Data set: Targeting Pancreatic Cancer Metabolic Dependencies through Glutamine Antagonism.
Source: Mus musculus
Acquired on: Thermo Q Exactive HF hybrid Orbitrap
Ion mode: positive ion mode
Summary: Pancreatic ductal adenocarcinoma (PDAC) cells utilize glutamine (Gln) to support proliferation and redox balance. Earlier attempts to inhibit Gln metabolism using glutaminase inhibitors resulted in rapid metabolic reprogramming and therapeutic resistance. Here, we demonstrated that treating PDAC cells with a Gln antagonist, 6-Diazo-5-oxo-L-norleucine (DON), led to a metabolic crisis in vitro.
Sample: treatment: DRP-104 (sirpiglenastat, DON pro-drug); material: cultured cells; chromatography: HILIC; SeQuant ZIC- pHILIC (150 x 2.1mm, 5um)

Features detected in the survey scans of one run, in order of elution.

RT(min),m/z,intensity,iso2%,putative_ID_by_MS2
8.52,213.0978,4.6e6,-,
8.52,157.0606,5.1e5,-,
8.52,126.0549,3.2e5,-,
8.54,144.0653,2.5e7,-,
8.54,98.0604,1.6e7,-,
8.54,116.0707,4.4e6,-,
8.54,172.0714,7.1e5,-,
8.54,80.0500,4.8e5,-,
8.57,146.9801,2.3e6,-,
8.57,70.0658,4.1e5,-,
8.69,187.1074,8.5e5,-,
8.69,104.0708,5.6e5,-,
8.72,152.0564,1.0e7,-,
8.72,174.0383,1.8e6,-,
8.72,235.0798,3.4e5,-,
8.83,468.1606,1.2e6,-,
8.85,258.0770,1.1e6,-,
8.85,217.0814,9.3e5,-,
8.88,103.0505,5.3e6,-,
8.88,86.0241,7.1e5,-,
8.88,75.0559,6.4e5,-,
8.92,257.0737,1.6e7,-,
8.92,235.0919,3.0e6,-,
8.92,273.0475,2.6e6,-,
8.94,352.1703,3.0e6,-,
8.94,358.1839,9.3e5,-,
8.94,166.0721,2.9e5,-,
8.96,212.0947,7.5e7,-,C7H18NO4S+
8.98,118.0863,2.5e7,-,
9.01,124.1000,1.3e7,-,
9.01,72.0814,1.2e7,-,
9.01,77.0918,6.4e6,-,
9.03,123.0967,3.0e5,-,
9.09,284.0980,4.7e6,-,
9.09,306.0797,2.0e6,-,
9.09,310.1749,4.7e5,-,
9.12,71.0691,4.4e5,-,
9.12,517.1666,2.8e5,-,
9.14,116.0932,4.5e5,-,
9.16,116.0929,4.1e5,-,
